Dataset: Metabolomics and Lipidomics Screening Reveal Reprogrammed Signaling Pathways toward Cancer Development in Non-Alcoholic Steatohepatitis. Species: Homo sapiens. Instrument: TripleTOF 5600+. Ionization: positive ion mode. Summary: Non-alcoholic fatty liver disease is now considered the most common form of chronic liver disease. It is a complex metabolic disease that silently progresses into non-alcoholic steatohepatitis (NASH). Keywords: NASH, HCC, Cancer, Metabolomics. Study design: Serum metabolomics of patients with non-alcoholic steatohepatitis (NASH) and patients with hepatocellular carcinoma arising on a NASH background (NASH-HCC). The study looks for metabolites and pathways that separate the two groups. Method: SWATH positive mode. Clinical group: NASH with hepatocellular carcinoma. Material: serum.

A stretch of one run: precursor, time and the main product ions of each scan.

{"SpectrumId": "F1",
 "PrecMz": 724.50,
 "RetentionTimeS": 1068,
 "mz_values": [184.073,534.296,701.560,703.366,703.579,704.579,707.329,709.414,710.419,714.344],
 "intensity_values": [81,34,17,19,100,35,16,16,41,17]}

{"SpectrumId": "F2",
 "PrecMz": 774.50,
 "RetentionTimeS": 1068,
 "mz_values": [184.075,534.297,753.445,754.425,755.446,758.227,759.222,761.258,768.558,769.504],
 "intensity_values": [59,72,94,57,48,100,81,72,50,47]}

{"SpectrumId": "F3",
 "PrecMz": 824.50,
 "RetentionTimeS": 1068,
 "mz_values": [534.289,535.293,560.310,804.570,805.564,807.484,809.506,811.396,818.513,821.463],
 "intensity_values": [68,33,31,100,57,25,38,30,37,27]}

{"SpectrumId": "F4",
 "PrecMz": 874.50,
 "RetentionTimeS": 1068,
 "mz_values": [475.154,534.294,560.304,561.319,856.527,857.537,863.460,864.579,870.589,872.438],
 "intensity_values": [38,100,89,37,35,38,36,47,30,32]}

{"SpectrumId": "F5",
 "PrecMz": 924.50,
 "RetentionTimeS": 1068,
 "mz_values": [534.292,560.310,561.311,788.290,901.555,902.564,906.570,908.258,914.209,922.030],
 "intensity_values": [100,41,28,35,99,34,35,32,28,44]}

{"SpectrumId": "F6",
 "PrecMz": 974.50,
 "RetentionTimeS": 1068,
 "mz_values": [518.330,534.298,535.293,560.311,561.314,616.183,955.580,964.299,965.336,968.663],
 "intensity_values": [36,89,22,42,29,36,41,100,26,21]}

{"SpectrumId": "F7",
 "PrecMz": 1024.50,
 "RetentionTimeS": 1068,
 "mz_values": [534.300,560.311,946.202,1012.705,1015.439,1015.581,1017.680,1018.295,1018.626,1022.546],
 "intensity_values": [100,92,46,69,55,41,41,41,44,53]}

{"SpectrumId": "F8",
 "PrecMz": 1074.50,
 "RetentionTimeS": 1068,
 "mz_values": [534.290,560.318,1051.614,1052.601,1056.672,1056.805,1060.491,1061.612,1064.749,1074.497],
 "intensity_values": [100,58,28,35,59,30,38,33,26,26]}

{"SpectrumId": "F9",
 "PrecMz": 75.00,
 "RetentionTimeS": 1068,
 "mz_values": [53.004,58.066,59.050,60.056,60.082,61.029,68.055,69.045,72.081,73.066],
 "intensity_values": [8,5,100,14,5,13,5,32,5,8]}

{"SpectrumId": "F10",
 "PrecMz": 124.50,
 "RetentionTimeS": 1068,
 "mz_values": [58.065,59.049,59.071,65.037,73.063,91.053,118.085,119.084,121.029,122.095],
 "intensity_values": [25,14,21,13,17,14,100,20,19,9]}

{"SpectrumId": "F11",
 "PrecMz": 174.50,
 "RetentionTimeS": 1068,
 "mz_values": [93.067,105.072,107.047,133.063,135.044,149.023,153.071,158.152,159.095,163.036],
 "intensity_values": [18,18,22,18,34,45,16,100,17,23]}

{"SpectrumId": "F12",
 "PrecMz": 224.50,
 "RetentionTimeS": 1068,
 "mz_values": [149.023,159.065,165.055,179.143,180.146,205.160,206.163,217.107,220.180,222.113],
 "intensity_values": [67,25,23,100,16,57,25,16,22,16]}

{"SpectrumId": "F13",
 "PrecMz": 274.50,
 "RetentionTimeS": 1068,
 "mz_values": [57.069,149.023,150.025,201.048,205.085,221.118,251.187,253.217,256.298,270.312],
 "intensity_values": [6,100,9,4,7,11,4,4,13,27]}

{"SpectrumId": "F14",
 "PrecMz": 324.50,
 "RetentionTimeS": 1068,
 "mz_values": [91.055,112.896,119.085,147.081,148.084,151.098,215.023,304.302,305.303,309.187],
 "intensity_values": [4,5,14,100,12,4,5,28,5,4]}

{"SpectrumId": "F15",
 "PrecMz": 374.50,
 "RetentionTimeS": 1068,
 "mz_values": [112.893,119.082,147.078,148.083,149.021,267.002,335.277,357.245,371.259,372.271],
 "intensity_values": [22,31,100,34,72,20,24,20,37,30]}

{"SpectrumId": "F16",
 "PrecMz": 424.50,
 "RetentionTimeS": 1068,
 "mz_values": [85.027,133.090,147.079,151.096,319.285,336.314,357.241,395.300,403.144,413.308],
 "intensity_values": [91,18,18,25,100,28,31,43,21,30]}

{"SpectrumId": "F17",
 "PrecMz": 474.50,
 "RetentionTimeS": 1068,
 "mz_values": [86.097,104.108,124.999,184.074,185.077,313.274,341.018,429.089,445.117,447.343],
 "intensity_values": [4,28,5,100,13,12,8,5,9,6]}

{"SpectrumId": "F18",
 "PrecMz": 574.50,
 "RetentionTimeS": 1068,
 "mz_values": [184.073,501.234,560.309,561.327,562.322,563.332,567.161,569.339,570.355,571.349],
 "intensity_values": [13,27,100,79,28,14,16,7,41,19]}

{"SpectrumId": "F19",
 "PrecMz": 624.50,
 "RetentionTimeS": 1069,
 "mz_values": [355.069,356.069,560.309,608.307,610.186,611.181,612.187,616.178,617.183,621.351],
 "intensity_values": [57,22,26,36,100,64,47,88,43,33]}

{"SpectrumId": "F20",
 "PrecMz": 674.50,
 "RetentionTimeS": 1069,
 "mz_values": [429.092,534.293,616.176,617.179,651.411,654.133,655.418,664.440,665.377,666.386],
 "intensity_values": [33,80,97,60,35,42,32,33,100,47]}

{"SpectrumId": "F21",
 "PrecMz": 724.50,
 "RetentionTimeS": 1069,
 "mz_values": [184.076,387.089,534.300,560.315,702.569,703.577,704.583,709.412,710.421,717.590],
 "intensity_values": [100,20,39,24,21,76,31,28,21,21]}

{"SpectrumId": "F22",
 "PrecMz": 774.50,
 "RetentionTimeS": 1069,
 "mz_values": [184.074,560.311,753.449,754.452,755.475,757.576,758.224,759.216,760.218,766.513],
 "intensity_values": [49,42,100,54,74,49,91,68,73,46]}

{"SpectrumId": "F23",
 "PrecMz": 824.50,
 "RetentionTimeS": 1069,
 "mz_values": [534.293,535.288,560.311,804.570,805.565,806.330,811.492,816.369,819.486,820.564],
 "intensity_values": [46,23,40,100,54,20,23,31,30,35]}

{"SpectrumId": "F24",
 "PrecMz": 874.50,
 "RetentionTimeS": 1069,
 "mz_values": [534.292,560.310,850.771,851.478,853.862,857.521,861.503,863.583,871.402,872.541],
 "intensity_values": [100,70,39,42,40,54,45,41,87,49]}

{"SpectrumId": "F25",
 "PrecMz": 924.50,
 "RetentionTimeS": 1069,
 "mz_values": [475.159,534.294,560.315,692.369,901.541,902.555,903.555,904.586,906.262,909.560],
 "intensity_values": [47,63,48,43,100,65,46,33,39,41]}

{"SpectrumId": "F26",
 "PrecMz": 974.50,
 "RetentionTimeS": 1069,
 "mz_values": [518.323,534.294,560.307,616.178,617.187,766.296,964.315,965.323,968.679,969.701],
 "intensity_values": [49,100,83,88,36,37,91,61,70,42]}

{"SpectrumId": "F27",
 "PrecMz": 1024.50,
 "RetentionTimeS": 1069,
 "mz_values": [518.331,534.290,535.301,560.305,1001.233,1003.524,1006.637,1009.596,1012.677,1016.531],
 "intensity_values": [41,100,33,44,27,37,35,34,47,23]}

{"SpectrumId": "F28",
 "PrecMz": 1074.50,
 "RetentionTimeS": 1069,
 "mz_values": [475.158,534.296,535.297,560.315,561.317,1051.643,1054.956,1055.627,1056.583,1060.609],
 "intensity_values": [42,60,32,100,36,31,34,40,50,33]}

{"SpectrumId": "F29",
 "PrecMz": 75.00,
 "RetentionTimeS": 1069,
 "mz_values": [53.001,55.055,58.028,59.049,60.050,60.082,61.030,67.054,69.044,70.065],
 "intensity_values": [17,6,5,100,12,4,6,6,20,5]}

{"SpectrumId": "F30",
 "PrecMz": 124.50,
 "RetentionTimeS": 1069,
 "mz_values": [58.064,59.047,59.071,65.037,73.065,91.054,114.091,118.085,119.086,121.028],
 "intensity_values": [48,25,15,15,11,13,10,100,18,12]}

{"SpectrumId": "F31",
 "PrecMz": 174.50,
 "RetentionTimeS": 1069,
 "mz_values": [57.070,73.065,91.055,105.072,133.067,135.045,135.098,149.023,158.154,163.121],
 "intensity_values": [12,14,18,15,13,52,19,47,100,13]}

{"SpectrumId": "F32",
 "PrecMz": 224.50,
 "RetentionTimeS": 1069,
 "mz_values": [93.070,95.085,123.082,149.023,165.058,175.150,179.145,205.160,217.109,220.181],
 "intensity_values": [13,17,13,52,18,12,100,55,18,26]}

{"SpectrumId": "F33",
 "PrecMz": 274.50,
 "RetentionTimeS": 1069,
 "mz_values": [57.069,95.084,121.029,149.022,150.026,205.083,221.116,253.216,256.298,270.313],
 "intensity_values": [4,4,4,100,19,7,9,4,12,21]}

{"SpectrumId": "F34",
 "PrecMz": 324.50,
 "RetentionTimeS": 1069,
 "mz_values": [91.052,112.894,119.083,147.079,148.082,291.247,301.142,304.297,305.297,317.114],
 "intensity_values": [5,6,11,100,12,6,5,37,10,5]}

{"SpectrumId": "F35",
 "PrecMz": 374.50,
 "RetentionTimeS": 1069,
 "mz_values": [147.078,148.083,149.021,335.271,349.266,355.072,365.268,371.107,371.256,372.285],
 "intensity_values": [100,32,89,39,36,45,31,39,70,32]}

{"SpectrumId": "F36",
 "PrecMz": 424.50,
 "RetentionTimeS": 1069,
 "mz_values": [85.027,133.088,319.284,320.290,336.308,357.239,395.291,396.298,399.238,413.300],
 "intensity_values": [89,22,100,27,24,53,50,21,21,23]}

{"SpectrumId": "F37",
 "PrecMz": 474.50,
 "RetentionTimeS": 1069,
 "mz_values": [104.107,125.000,184.073,185.075,313.275,341.018,429.091,429.336,445.122,447.345],
 "intensity_values": [25,6,100,12,11,9,6,5,9,7]}

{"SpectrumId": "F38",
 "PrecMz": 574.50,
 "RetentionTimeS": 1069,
 "mz_values": [184.071,501.238,552.337,560.309,561.332,562.324,563.322,567.162,570.353,571.352],
 "intensity_values": [15,26,9,94,100,42,13,16,62,21]}

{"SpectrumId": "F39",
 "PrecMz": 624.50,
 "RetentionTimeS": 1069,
 "mz_values": [355.070,356.069,534.288,608.305,610.180,611.176,612.184,616.174,617.172,621.355],
 "intensity_values": [55,29,34,22,100,57,35,74,48,44]}

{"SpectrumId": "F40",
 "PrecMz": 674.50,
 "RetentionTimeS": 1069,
 "mz_values": [429.089,534.295,560.307,616.176,617.188,651.412,654.125,656.378,665.383,666.385],
 "intensity_values": [39,46,26,100,39,26,27,32,58,35]}

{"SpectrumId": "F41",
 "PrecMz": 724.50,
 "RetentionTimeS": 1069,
 "mz_values": [184.073,534.288,657.295,701.560,703.574,704.589,705.585,709.406,710.427,715.482],
 "intensity_values": [89,24,17,24,100,38,29,41,19,27]}

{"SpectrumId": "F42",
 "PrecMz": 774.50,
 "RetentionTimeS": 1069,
 "mz_values": [184.073,534.296,752.490,753.442,754.437,756.545,758.226,760.209,767.538,770.495],
 "intensity_values": [47,41,40,100,44,52,75,40,34,36]}

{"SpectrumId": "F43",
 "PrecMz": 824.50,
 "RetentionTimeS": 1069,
 "mz_values": [534.288,535.292,560.296,802.573,804.562,805.563,809.497,810.539,820.265,820.534],
 "intensity_values": [48,18,25,21,100,42,34,37,18,27]}

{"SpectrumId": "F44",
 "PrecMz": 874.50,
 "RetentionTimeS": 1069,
 "mz_values": [534.302,560.311,577.514,852.508,853.409,857.537,867.449,870.523,871.412,872.401],
 "intensity_values": [77,54,34,33,35,64,41,35,100,45]}

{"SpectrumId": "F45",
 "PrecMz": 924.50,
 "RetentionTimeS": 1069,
 "mz_values": [534.290,534.315,754.331,901.546,902.563,911.396,913.354,915.385,920.682,922.008],
 "intensity_values": [26,17,19,100,32,20,21,20,28,22]}

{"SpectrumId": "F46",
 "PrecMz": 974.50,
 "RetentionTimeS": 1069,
 "mz_values": [475.155,534.295,560.310,616.176,617.182,963.547,964.313,965.299,966.314,967.395],
 "intensity_values": [46,100,64,82,52,46,88,49,46,55]}

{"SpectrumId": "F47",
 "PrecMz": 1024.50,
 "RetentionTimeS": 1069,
 "mz_values": [534.293,560.312,1004.482,1005.251,1005.468,1010.845,1012.696,1016.640,1017.678,1022.654],
 "intensity_values": [100,54,61,46,48,48,81,48,55,45]}

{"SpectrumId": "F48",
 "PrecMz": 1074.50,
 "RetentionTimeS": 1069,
 "mz_values": [534.292,535.285,560.302,561.309,1056.585,1057.522,1060.635,1063.648,1065.583,1070.743],
 "intensity_values": [100,43,65,28,27,57,55,27,47,27]}

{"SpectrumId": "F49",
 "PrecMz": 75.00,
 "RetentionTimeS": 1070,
 "mz_values": [53.002,55.056,57.062,58.067,58.870,59.050,60.078,61.032,69.046,72.080],
 "intensity_values": [19,8,6,5,6,100,7,18,23,5]}

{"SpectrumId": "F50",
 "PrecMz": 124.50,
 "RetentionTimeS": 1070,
 "mz_values": [58.065,59.050,59.073,65.039,72.082,73.065,91.055,118.087,119.086,121.031],
 "intensity_values": [45,15,11,15,9,9,10,100,14,13]}

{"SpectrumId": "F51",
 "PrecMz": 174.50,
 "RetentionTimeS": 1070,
 "mz_values": [120.083,128.064,133.065,135.045,149.023,157.086,158.100,158.155,163.040,163.124],
 "intensity_values": [19,17,23,40,45,19,23,100,23,21]}

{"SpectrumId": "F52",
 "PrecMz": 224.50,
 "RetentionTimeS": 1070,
 "mz_values": [77.038,93.071,149.023,159.066,165.056,179.142,205.158,217.108,220.182,222.115],
 "intensity_values": [28,37,89,29,39,100,60,27,29,29]}

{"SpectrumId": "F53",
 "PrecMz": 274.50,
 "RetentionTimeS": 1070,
 "mz_values": [57.069,98.982,149.021,150.025,205.084,221.113,253.214,256.299,270.312,271.316],
 "intensity_values": [4,4,100,12,5,8,5,13,22,6]}

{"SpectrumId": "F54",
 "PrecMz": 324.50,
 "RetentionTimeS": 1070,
 "mz_values": [112.894,119.085,147.081,148.084,212.238,279.234,291.259,304.303,305.303,317.120],
 "intensity_values": [5,9,100,11,5,7,5,30,11,6]}

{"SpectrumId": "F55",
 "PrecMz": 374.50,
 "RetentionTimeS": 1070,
 "mz_values": [147.081,149.024,167.034,335.284,355.082,361.235,365.282,371.109,371.254,372.263],
 "intensity_values": [96,100,29,30,32,28,29,34,52,29]}

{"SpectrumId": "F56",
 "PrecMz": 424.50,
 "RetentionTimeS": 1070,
 "mz_values": [85.028,151.098,319.288,320.290,336.313,357.239,395.296,396.301,407.124,413.308],
 "intensity_values": [73,21,100,25,21,30,42,18,30,31]}

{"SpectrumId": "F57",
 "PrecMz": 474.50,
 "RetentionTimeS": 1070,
 "mz_values": [104.105,184.072,185.074,313.274,341.014,429.086,429.334,445.120,447.343,459.179],
 "intensity_values": [21,100,10,10,8,5,6,9,7,5]}

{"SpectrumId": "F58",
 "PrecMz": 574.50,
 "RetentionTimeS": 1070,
 "mz_values": [184.073,501.235,560.313,561.332,562.325,563.333,567.162,569.325,570.350,571.352],
 "intensity_values": [16,28,100,90,45,17,29,10,47,21]}

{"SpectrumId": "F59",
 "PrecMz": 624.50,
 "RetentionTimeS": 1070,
 "mz_values": [221.083,227.198,355.068,608.309,610.183,611.178,612.179,616.174,617.182,621.358],
 "intensity_values": [29,28,74,39,98,59,50,100,34,36]}

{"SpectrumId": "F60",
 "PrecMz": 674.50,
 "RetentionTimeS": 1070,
 "mz_values": [184.072,341.019,429.087,534.292,616.173,654.131,659.493,665.378,667.396,671.458],
 "intensity_values": [27,31,30,36,83,24,22,100,32,27]}

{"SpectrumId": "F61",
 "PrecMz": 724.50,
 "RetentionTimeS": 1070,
 "mz_values": [184.073,534.295,560.310,702.532,703.565,704.573,709.403,710.409,712.550,716.280],
 "intensity_values": [100,23,20,33,100,39,70,21,21,22]}

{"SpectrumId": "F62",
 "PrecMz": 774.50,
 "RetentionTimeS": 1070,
 "mz_values": [184.072,534.298,751.470,753.432,754.445,758.217,759.210,760.215,768.523,769.495],
 "intensity_values": [77,49,44,100,45,95,48,51,50,84]}

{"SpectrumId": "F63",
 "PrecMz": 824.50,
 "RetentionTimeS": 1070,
 "mz_values": [534.292,560.304,804.571,805.581,806.551,807.575,809.495,813.463,818.497,820.557],
 "intensity_values": [44,30,100,48,42,23,20,19,23,40]}

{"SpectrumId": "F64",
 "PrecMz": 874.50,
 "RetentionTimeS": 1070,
 "mz_values": [475.162,534.302,560.315,850.464,857.532,858.523,859.532,864.553,871.409,872.421],
 "intensity_values": [18,32,27,18,78,38,21,27,100,30]}

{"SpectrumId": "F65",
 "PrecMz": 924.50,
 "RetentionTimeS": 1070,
 "mz_values": [534.295,560.306,692.381,694.382,901.548,902.557,904.840,906.481,919.532,922.024],
 "intensity_values": [87,55,58,55,100,87,40,41,42,49]}

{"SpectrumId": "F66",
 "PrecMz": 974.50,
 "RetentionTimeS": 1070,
 "mz_values": [534.298,560.308,616.176,900.196,950.887,963.496,964.297,965.315,968.675,969.682],
 "intensity_values": [100,38,39,29,22,22,43,22,38,26]}

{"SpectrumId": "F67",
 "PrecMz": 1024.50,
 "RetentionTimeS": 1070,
 "mz_values": [475.156,534.300,535.304,560.316,958.124,1003.597,1007.535,1007.903,1015.545,1017.586],
 "intensity_values": [54,100,60,75,46,47,47,61,58,47]}

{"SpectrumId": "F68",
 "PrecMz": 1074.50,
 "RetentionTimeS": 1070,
 "mz_values": [534.302,560.311,561.335,1054.694,1056.679,1059.765,1061.628,1063.585,1068.691,1072.499],
 "intensity_values": [88,100,50,74,82,47,53,63,47,48]}

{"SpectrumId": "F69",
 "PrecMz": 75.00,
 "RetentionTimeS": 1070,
 "mz_values": [53.001,53.036,55.054,56.050,59.048,60.051,60.079,61.038,69.043,70.064],
 "intensity_values": [19,11,7,7,100,13,11,17,18,8]}

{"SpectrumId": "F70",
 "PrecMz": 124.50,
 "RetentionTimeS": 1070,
 "mz_values": [58.066,59.049,59.073,65.039,72.082,73.065,79.055,91.056,118.087,119.087],
 "intensity_values": [72,31,21,26,16,19,17,18,100,18]}

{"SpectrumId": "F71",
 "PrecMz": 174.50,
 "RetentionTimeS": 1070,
 "mz_values": [105.069,121.025,133.064,135.043,135.103,149.023,158.097,158.154,162.115,163.038],
 "intensity_values": [16,21,26,36,19,67,23,100,16,20]}

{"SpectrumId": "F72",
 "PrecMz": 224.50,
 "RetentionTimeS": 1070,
 "mz_values": [149.021,159.063,165.054,177.128,179.143,205.156,206.161,217.106,220.179,222.107],
 "intensity_values": [63,36,29,20,100,51,20,27,20,25]}

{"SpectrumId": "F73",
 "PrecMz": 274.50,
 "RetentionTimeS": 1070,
 "mz_values": [57.069,121.028,149.022,150.026,205.085,221.116,256.299,257.203,270.313,271.319],
 "intensity_values": [4,4,100,8,5,12,13,3,23,3]}

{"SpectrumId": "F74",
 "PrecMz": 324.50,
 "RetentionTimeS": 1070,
 "mz_values": [91.054,112.897,119.087,147.081,148.084,212.238,304.302,305.305,309.191,315.138],
 "intensity_values": [7,6,11,100,11,8,42,10,6,6]}

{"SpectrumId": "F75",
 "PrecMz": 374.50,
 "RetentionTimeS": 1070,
 "mz_values": [112.897,147.081,149.025,335.279,351.209,355.074,364.259,365.274,371.109,371.262],
 "intensity_values": [28,83,100,36,36,33,24,25,50,37]}

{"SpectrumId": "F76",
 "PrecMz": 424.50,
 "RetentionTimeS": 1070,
 "mz_values": [85.028,133.088,151.096,319.286,320.289,336.310,357.240,395.294,407.128,413.302],
 "intensity_values": [81,23,27,100,23,28,42,41,23,31]}

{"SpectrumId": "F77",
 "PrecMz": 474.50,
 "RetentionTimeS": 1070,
 "mz_values": [104.106,184.073,185.076,313.271,339.288,341.018,429.089,445.121,447.345,459.175],
 "intensity_values": [23,100,9,8,7,11,6,9,9,7]}

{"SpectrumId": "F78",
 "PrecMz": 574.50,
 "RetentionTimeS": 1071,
 "mz_values": [184.074,501.239,560.315,561.340,562.342,563.339,567.163,569.330,570.359,571.357],
 "intensity_values": [13,27,94,100,41,14,33,12,48,18]}

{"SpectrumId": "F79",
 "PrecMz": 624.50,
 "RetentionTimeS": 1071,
 "mz_values": [355.069,534.292,608.308,610.180,611.188,612.184,615.439,616.178,617.181,621.362],
 "intensity_values": [47,27,34,100,65,50,31,99,46,44]}

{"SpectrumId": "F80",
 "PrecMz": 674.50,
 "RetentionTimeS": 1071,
 "mz_values": [429.096,534.301,616.180,617.187,651.314,657.365,663.422,665.396,666.407,667.377],
 "intensity_values": [54,39,100,37,37,37,34,81,34,47]}

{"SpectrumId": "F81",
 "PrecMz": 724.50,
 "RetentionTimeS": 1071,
 "mz_values": [184.074,560.312,701.388,701.569,703.580,704.578,705.587,709.418,710.423,715.480],
 "intensity_values": [94,28,33,32,100,39,28,70,38,27]}

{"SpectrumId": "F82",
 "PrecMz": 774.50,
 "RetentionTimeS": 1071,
 "mz_values": [184.073,534.303,751.442,753.442,754.455,756.561,758.229,760.219,768.458,769.358],
 "intensity_values": [78,56,43,100,98,68,94,80,36,36]}

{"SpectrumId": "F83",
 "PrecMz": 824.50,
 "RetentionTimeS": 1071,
 "mz_values": [534.290,560.310,804.568,805.577,806.569,808.483,812.516,818.498,819.499,821.605],
 "intensity_values": [45,32,100,89,52,42,34,52,39,39]}

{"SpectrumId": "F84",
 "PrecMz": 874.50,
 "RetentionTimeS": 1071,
 "mz_values": [475.154,534.294,560.310,851.478,855.411,857.515,858.524,859.536,871.404,872.404],
 "intensity_values": [28,54,43,29,49,100,42,39,91,64]}

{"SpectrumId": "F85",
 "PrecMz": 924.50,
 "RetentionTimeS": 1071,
 "mz_values": [534.289,535.305,560.314,616.193,901.542,902.542,906.495,908.596,911.412,919.557],
 "intensity_values": [29,28,44,29,100,48,28,26,26,42]}

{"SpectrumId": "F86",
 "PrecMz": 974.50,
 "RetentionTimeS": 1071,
 "mz_values": [534.291,560.305,616.177,898.190,954.455,963.575,964.298,965.449,968.665,970.930],
 "intensity_values": [86,57,68,51,47,64,100,44,66,47]}

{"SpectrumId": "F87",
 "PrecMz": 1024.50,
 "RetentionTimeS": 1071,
 "mz_values": [475.149,518.298,534.299,544.352,560.321,1006.332,1012.715,1013.661,1015.532,1019.542],
 "intensity_values": [44,44,100,60,72,46,56,58,44,58]}

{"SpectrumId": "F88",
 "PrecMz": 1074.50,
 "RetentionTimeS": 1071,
 "mz_values": [534.300,560.320,1052.393,1054.856,1057.546,1067.185,1068.186,1068.499,1070.612,1071.476],
 "intensity_values": [66,100,40,42,48,44,51,73,51,63]}

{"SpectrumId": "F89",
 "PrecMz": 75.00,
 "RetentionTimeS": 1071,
 "mz_values": [53.001,53.037,58.867,59.048,60.046,60.078,61.029,69.044,70.062,72.046],
 "intensity_values": [14,8,6,100,5,7,11,19,8,4]}

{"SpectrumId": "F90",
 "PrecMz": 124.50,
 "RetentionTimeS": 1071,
 "mz_values": [58.065,59.050,59.073,65.040,72.082,73.065,91.056,118.087,119.087,122.094],
 "intensity_values": [45,32,15,14,17,24,12,100,19,18]}

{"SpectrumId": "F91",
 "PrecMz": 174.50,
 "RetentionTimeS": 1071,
 "mz_values": [107.048,119.079,133.063,135.042,149.022,157.084,158.151,162.117,163.126,172.109],
 "intensity_values": [33,27,26,58,75,31,100,35,25,27]}

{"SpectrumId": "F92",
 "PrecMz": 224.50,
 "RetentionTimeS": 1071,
 "mz_values": [149.023,159.067,161.130,177.060,179.096,179.144,205.157,206.165,219.180,220.185],
 "intensity_values": [92,31,28,26,26,100,77,28,29,39]}

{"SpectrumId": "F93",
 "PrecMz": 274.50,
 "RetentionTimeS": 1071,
 "mz_values": [57.069,81.069,95.085,149.023,150.027,205.086,221.119,256.301,270.317,271.316],
 "intensity_values": [6,4,5,100,14,8,10,14,20,5]}

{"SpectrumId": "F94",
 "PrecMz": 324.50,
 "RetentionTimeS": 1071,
 "mz_values": [119.085,147.081,148.085,151.098,279.233,304.302,305.308,307.259,312.328,317.117],
 "intensity_values": [16,100,9,8,9,42,10,8,8,8]}

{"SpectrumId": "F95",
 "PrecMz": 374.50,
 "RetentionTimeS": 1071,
 "mz_values": [112.894,129.053,147.079,149.021,335.278,351.194,352.310,355.074,371.114,371.312],
 "intensity_values": [30,27,88,100,44,25,35,25,39,27]}

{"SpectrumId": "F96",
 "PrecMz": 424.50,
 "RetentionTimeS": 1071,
 "mz_values": [85.028,151.096,319.282,320.287,336.309,357.242,395.295,406.268,407.124,413.304],
 "intensity_values": [53,18,100,26,28,38,33,15,21,28]}

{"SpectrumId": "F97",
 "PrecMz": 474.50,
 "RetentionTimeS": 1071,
 "mz_values": [104.105,184.073,185.076,313.274,341.017,429.086,445.122,447.347,459.178,465.354],
 "intensity_values": [26,100,9,9,9,8,9,8,6,6]}

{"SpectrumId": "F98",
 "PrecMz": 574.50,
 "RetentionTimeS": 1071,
 "mz_values": [501.241,551.198,560.314,561.338,562.338,563.339,567.165,568.170,570.356,571.359],
 "intensity_values": [22,10,93,100,40,18,39,13,43,17]}

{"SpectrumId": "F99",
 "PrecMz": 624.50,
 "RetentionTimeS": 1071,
 "mz_values": [355.071,608.310,609.305,610.182,611.187,612.182,615.435,616.174,617.181,621.356],
 "intensity_values": [51,35,25,100,40,39,21,91,31,43]}

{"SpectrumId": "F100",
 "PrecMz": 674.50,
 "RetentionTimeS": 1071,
 "mz_values": [341.021,429.096,534.296,616.180,617.180,654.442,659.379,663.409,665.393,666.402],
 "intensity_values": [40,60,36,77,42,37,35,40,100,44]}
